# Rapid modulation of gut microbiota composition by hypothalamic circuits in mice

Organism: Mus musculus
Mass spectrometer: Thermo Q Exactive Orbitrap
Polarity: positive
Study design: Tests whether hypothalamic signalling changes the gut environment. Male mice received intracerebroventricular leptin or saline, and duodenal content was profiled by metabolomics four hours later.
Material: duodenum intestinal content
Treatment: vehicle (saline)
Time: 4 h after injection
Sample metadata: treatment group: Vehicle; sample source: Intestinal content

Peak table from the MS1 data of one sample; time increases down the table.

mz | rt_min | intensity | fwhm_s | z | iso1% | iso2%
114.0623 | 16.12 | 7.6e5 | 35 | 1 | 5 | -
311.1460 | 16.12 | 5.4e5 | 13 | - | - | -
320.1570 | 16.12 | 3.8e5 | 13 | - | - | -
164.0910 | 16.12 | 3.8e5 | 16 | - | - | -
269.1354 | 16.12 | 2.6e5 | 13 | - | - | -
333.1276 | 16.12 | 2.1e5 | 13 | - | - | -
93.0448 | 16.12 | 2.1e5 | 16 | - | - | -
294.2174 | 16.12 | 1.4e5 | 13 | - | - | -
205.1190 | 16.12 | 1.4e5 | 13 | - | - | -
339.1426 | 16.12 | 1.3e5 | 16 | - | - | -
278.1466 | 16.12 | 8.4e4 | 13 | - | - | -
173.1285 | 16.12 | 5.1e4 | 32 | - | - | -
389.1038 | 16.12 | 5.0e4 | 22 | - | - | -
141.0481 | 16.12 | 4.9e4 | 192 | - | - | -
150.0915 | 16.12 | 4.9e4 | 48 | - | - | -
179.1178 | 16.12 | 4.9e4 | 48 | - | - | -
187.0699 | 16.17 | 6.4e5 | 19 | - | - | -
84.0574 | 16.17 | 5.1e5 | 461 | - | - | -
82.0523 | 16.17 | 1.1e5 | 19 | - | - | -
194.0326 | 16.17 | 9.5e4 | 16 | - | - | -
167.0925 | 16.17 | 6.7e4 | 29 | - | - | -
406.2944 | 16.17 | 3.6e4 | 29 | - | - | -
306.1592 | 16.22 | 2.8e5 | 16 | - | - | -
200.0407 | 16.22 | 2.4e5 | 22 | - | - | -
317.2180 | 16.22 | 1.5e5 | 22 | - | - | -
209.0518 | 16.22 | 9.4e4 | 26 | - | - | -
388.2299 | 16.22 | 7.5e4 | 13 | - | - | -
107.0604 | 16.22 | 5.1e4 | 38 | - | - | -
139.9879 | 16.22 | 4.4e4 | 67 | - | - | -
174.1276 | 16.22 | 3.8e4 | 22 | - | - | -
506.4927 | 16.22 | 3.8e4 | 532 | - | - | -
283.1035 | 16.22 | 3.5e4 | 35 | - | - | -
662.5718 | 16.22 | 3.2e4 | 57 | - | - | -
122.0844 | 16.28 | 1.3e6 | 41 | - | - | -
136.0618 | 16.28 | 1.1e6 | 284 | 1 | 6 | 5
123.0553 | 16.28 | 1.0e6 | 19 | - | - | -
62.0603 | 16.28 | 8.6e5 | 29 | - | - | -
72.0809 | 16.28 | 6.7e5 | 32 | - | - | -
121.0648 | 16.28 | 3.1e5 | 99 | - | - | -
114.0994 | 16.28 | 2.4e5 | 45 | - | - | -
114.0343 | 16.28 | 2.3e5 | 38 | - | - | -
173.0921 | 16.28 | 1.7e5 | 108 | - | - | -
132.0974 | 16.28 | 1.3e5 | 26 | - | - | -
110.0600 | 16.28 | 1.2e5 | 298 | - | - | -
132.1071 | 16.28 | 8.1e4 | 48 | - | - | -
90.0325 | 16.28 | 7.0e4 | 13 | - | - | -
181.0719 | 16.28 | 6.3e4 | 144 | - | - | -
152.1070 | 16.28 | 5.7e4 | 483 | - | - | -
186.0873 | 16.28 | 5.6e4 | 147 | - | - | -
152.0585 | 16.28 | 5.0e4 | 137 | - | - | -
182.0924 | 16.28 | 4.9e4 | 83 | - | - | -
147.0846 | 16.28 | 4.9e4 | 112 | - | - | -
145.0971 | 16.28 | 3.9e4 | 38 | - | - | -
124.0870 | 16.33 | 6.6e5 | 19 | - | - | -
107.9670 | 16.33 | 2.6e5 | 13 | - | - | -
120.0947 | 16.33 | 1.3e5 | 105 | - | - | -
380.3267 | 16.33 | 8.8e4 | 173 | - | - | -
217.1546 | 16.33 | 6.4e4 | 80 | - | - | -
195.0877 | 16.33 | 5.4e4 | 125 | - | - | -
286.1758 | 16.33 | 4.7e4 | 19 | - | - | -
136.0427 | 16.33 | 4.5e4 | 61 | - | - | -
161.1285 | 16.38 | 5.1e5 | 13 | - | - | -
83.0401 | 16.38 | 1.6e5 | 80 | - | - | -
511.0970 | 16.38 | 1.6e5 | 26 | - | - | -
521.5121 | 16.38 | 1.3e5 | 892 | - | - | -
253.1294 | 16.38 | 1.3e5 | 13 | - | - | -
214.1185 | 16.38 | 4.0e4 | 22 | - | - | -
95.0240 | 16.38 | 3.6e4 | 38 | - | - | -
118.0662 | 16.44 | 1.6e6 | 13 | - | - | -
125.0710 | 16.44 | 5.0e5 | 35 | - | - | -
121.0648 | 16.44 | 3.6e5 | 141 | 1 | 8 | -
376.2956 | 16.44 | 3.0e5 | 262 | - | - | -
347.2288 | 16.44 | 2.5e5 | 16 | - | - | -
352.2959 | 16.44 | 1.7e5 | 259 | - | - | -
136.0756 | 16.44 | 1.2e5 | 582 | - | - | -
155.0814 | 16.44 | 9.7e4 | 204 | - | - | -
278.1532 | 16.44 | 9.3e4 | 16 | - | - | -
148.0798 | 16.44 | 7.0e4 | 137 | - | - | -
174.1237 | 16.44 | 6.5e4 | 278 | - | - | -
87.0441 | 16.44 | 4.7e4 | 42 | - | - | -
185.1163 | 16.44 | 4.5e4 | 13 | - | - | -
212.1029 | 16.44 | 4.2e4 | 240 | - | - | -
174.1125 | 16.44 | 3.7e4 | 29 | - | - | -
123.0553 | 16.49 | 1.0e6 | 19 | - | - | -
349.2304 | 16.49 | 9.8e5 | 10 | - | - | -
176.1165 | 16.49 | 8.3e5 | 10 | - | - | -
88.0757 | 16.49 | 8.2e5 | 22 | - | - | -
156.0721 | 16.49 | 4.8e5 | 102 | - | - | -
130.0975 | 16.49 | 4.0e5 | 16 | - | - | -
663.2266 | 16.49 | 2.6e5 | 13 | - | - | -
158.0925 | 16.49 | 2.3e5 | 16 | - | - | -
176.1475 | 16.49 | 2.1e5 | 13 | - | - | -
371.2124 | 16.49 | 1.8e5 | 13 | - | - | -
303.2025 | 16.49 | 1.6e5 | 13 | - | - | -
114.0912 | 16.49 | 1.5e5 | 32 | - | - | -
212.1392 | 16.49 | 1.4e5 | 16 | - | - | -
519.2771 | 16.49 | 1.0e5 | 19 | - | - | -
130.1226 | 16.49 | 8.9e4 | 371 | - | - | -
213.0749 | 16.49 | 8.5e4 | 16 | - | - | -
184.1444 | 16.49 | 8.4e4 | 16 | - | - | -
196.0969 | 16.49 | 8.2e4 | 89 | - | - | -
156.1383 | 16.49 | 7.7e4 | 128 | - | - | -
400.2954 | 16.49 | 7.6e4 | 246 | - | - | -
157.1085 | 16.49 | 6.7e4 | 26 | - | - | -
230.1861 | 16.49 | 5.6e4 | 121 | - | - | -
441.3403 | 16.49 | 4.5e4 | 51 | - | - | -
166.1226 | 16.49 | 4.3e4 | 497 | - | - | -
122.0272 | 16.49 | 4.2e4 | 35 | - | - | -
180.0873 | 16.49 | 3.7e4 | 42 | - | - | -
197.1010 | 16.54 | 9.0e5 | 19 | 1 | 5 | -
175.1281 | 16.54 | 2.9e5 | 13 | - | - | -
358.1848 | 16.54 | 1.5e5 | 16 | - | - | -
275.0436 | 16.54 | 1.1e5 | 13 | - | - | -
207.1092 | 16.54 | 6.1e4 | 13 | - | - | -
81.0253 | 16.54 | 5.3e4 | 256 | - | - | -
256.1753 | 16.54 | 4.7e4 | 208 | - | - | -
156.5927 | 16.54 | 3.7e4 | 29 | - | - | -
62.0603 | 16.60 | 8.5e5 | 228 | - | - | -
375.2347 | 16.60 | 1.6e5 | 16 | - | - | -
83.0811 | 16.60 | 1.6e5 | 67 | - | - | -
219.0829 | 16.60 | 9.8e4 | 16 | - | - | -
260.0963 | 16.60 | 7.0e4 | 16 | - | - | -
170.0924 | 16.65 | 1.7e6 | 13 | 1 | 8 | -
274.1872 | 16.65 | 6.3e5 | 22 | 1 | 13 | -
181.1336 | 16.65 | 1.9e5 | 16 | - | - | -
241.1293 | 16.65 | 9.4e4 | 13 | - | - | -
191.1391 | 16.65 | 9.0e4 | 16 | - | - | -
199.1316 | 16.65 | 8.5e4 | 16 | - | - | -
114.0781 | 16.65 | 6.0e4 | 156 | - | - | -
257.1243 | 16.70 | 1.3e6 | 13 | 1 | 8 | -
114.0625 | 16.70 | 6.3e5 | 42 | - | - | -
246.1811 | 16.70 | 4.1e5 | 13 | - | - | -
338.1821 | 16.70 | 2.8e5 | 13 | - | - | -
360.2238 | 16.70 | 6.1e4 | 13 | - | - | -
100.0393 | 16.70 | 4.1e4 | 16 | - | - | -
201.9910 | 16.70 | 3.2e4 | 13 | - | - | -
317.2182 | 16.76 | 1.7e5 | 13 | - | - | -
290.1820 | 16.76 | 1.3e5 | 13 | - | - | -
121.0760 | 16.76 | 4.0e4 | 19 | - | - | -
159.0765 | 16.76 | 3.5e4 | 32 | - | - | -
166.0724 | 16.76 | 3.4e4 | 99 | - | - | -
186.1237 | 16.81 | 8.9e4 | 16 | - | - | -
214.6469 | 16.87 | 9.0e5 | 13 | 2 | 20 | -
79.9898 | 16.87 | 9.0e5 | 38 | - | - | -
570.3246 | 16.87 | 7.0e5 | 16 | 1 | 31 | -
242.6418 | 16.87 | 5.6e5 | 16 | 2 | 27 | -
333.2130 | 16.87 | 1.9e5 | 13 | - | - | -
373.2189 | 16.87 | 1.1e5 | 16 | - | - | -
414.2456 | 16.87 | 8.1e4 | 29 | - | - | -
171.1128 | 16.87 | 7.9e4 | 45 | - | - | -
209.1033 | 16.87 | 6.8e4 | 16 | - | - | -
242.1498 | 16.87 | 6.3e4 | 77 | - | - | -
192.1230 | 16.87 | 5.6e4 | 141 | - | - | -
285.1189 | 16.87 | 5.3e4 | 16 | - | - | -
114.0489 | 16.87 | 3.9e4 | 26 | - | - | -
406.2949 | 16.87 | 3.6e4 | 58 | - | - | -
133.0799 | 16.87 | 3.4e4 | 22 | - | - | -
198.1238 | 16.87 | 3.3e4 | 19 | - | - | -
357.2493 | 16.92 | 1.1e6 | 19 | 1 | 18 | -
136.0482 | 16.92 | 1.0e6 | 80 | 1 | 6 | -
146.1652 | 16.92 | 3.9e5 | 22 | - | - | -
137.1035 | 16.92 | 3.3e5 | 13 | - | - | -
129.1022 | 16.92 | 2.8e5 | 54 | - | - | -
260.1715 | 16.92 | 2.6e5 | 13 | - | - | -
169.0944 | 16.92 | 2.5e5 | 16 | - | - | -
148.1099 | 16.92 | 2.4e5 | 13 | - | - | -
343.2086 | 16.92 | 2.3e5 | 19 | - | - | -
191.0767 | 16.92 | 2.2e5 | 19 | - | - | -
152.0221 | 16.92 | 1.9e5 | 22 | - | - | -
154.1236 | 16.92 | 1.7e5 | 13 | - | - | -
114.0981 | 16.92 | 1.6e5 | 22 | - | - | -
187.1805 | 16.92 | 1.5e5 | 13 | - | - | -
247.0373 | 16.92 | 1.4e5 | 16 | - | - | -
167.0815 | 16.92 | 1.2e5 | 16 | - | - | -
312.1777 | 16.92 | 1.2e5 | 29 | - | - | -
484.2763 | 16.92 | 8.9e4 | 13 | - | - | -
377.2987 | 16.92 | 8.1e4 | 230 | - | - | -
114.1276 | 16.92 | 5.1e4 | 19 | - | - | -
210.1124 | 16.92 | 4.6e4 | 118 | - | - | -
241.1544 | 16.92 | 4.0e4 | 32 | - | - | -
228.1707 | 16.92 | 4.0e4 | 45 | - | - | -
126.1278 | 16.92 | 3.3e4 | 61 | - | - | -
272.1715 | 16.97 | 2.6e5 | 13 | - | - | -
114.0330 | 16.97 | 1.9e5 | 61 | - | - | -
147.1065 | 16.97 | 1.8e5 | 13 | - | - | -
276.1915 | 16.97 | 1.8e5 | 13 | - | - | -
183.1128 | 16.97 | 6.7e4 | 26 | - | - | -
114.0629 | 17.02 | 5.8e5 | 61 | - | - | -
83.0582 | 17.02 | 3.3e5 | 19 | - | - | -
232.1654 | 17.02 | 2.3e5 | 16 | - | - | -
323.1691 | 17.02 | 1.8e5 | 10 | - | - | -
425.2138 | 17.02 | 8.0e4 | 10 | - | - | -
132.1073 | 17.02 | 6.5e4 | 32 | - | - | -
90.0943 | 17.02 | 6.2e4 | 51 | - | - | -
399.1437 | 17.02 | 6.0e4 | 19 | - | - | -
156.1019 | 17.02 | 5.3e4 | 86 | - | - | -
304.1499 | 17.02 | 4.4e4 | 22 | - | - | -
136.0426 | 17.02 | 4.1e4 | 45 | - | - | -
179.1178 | 17.02 | 4.0e4 | 42 | - | - | -
185.1285 | 17.08 | 1.3e6 | 16 | 2 | 19 | -
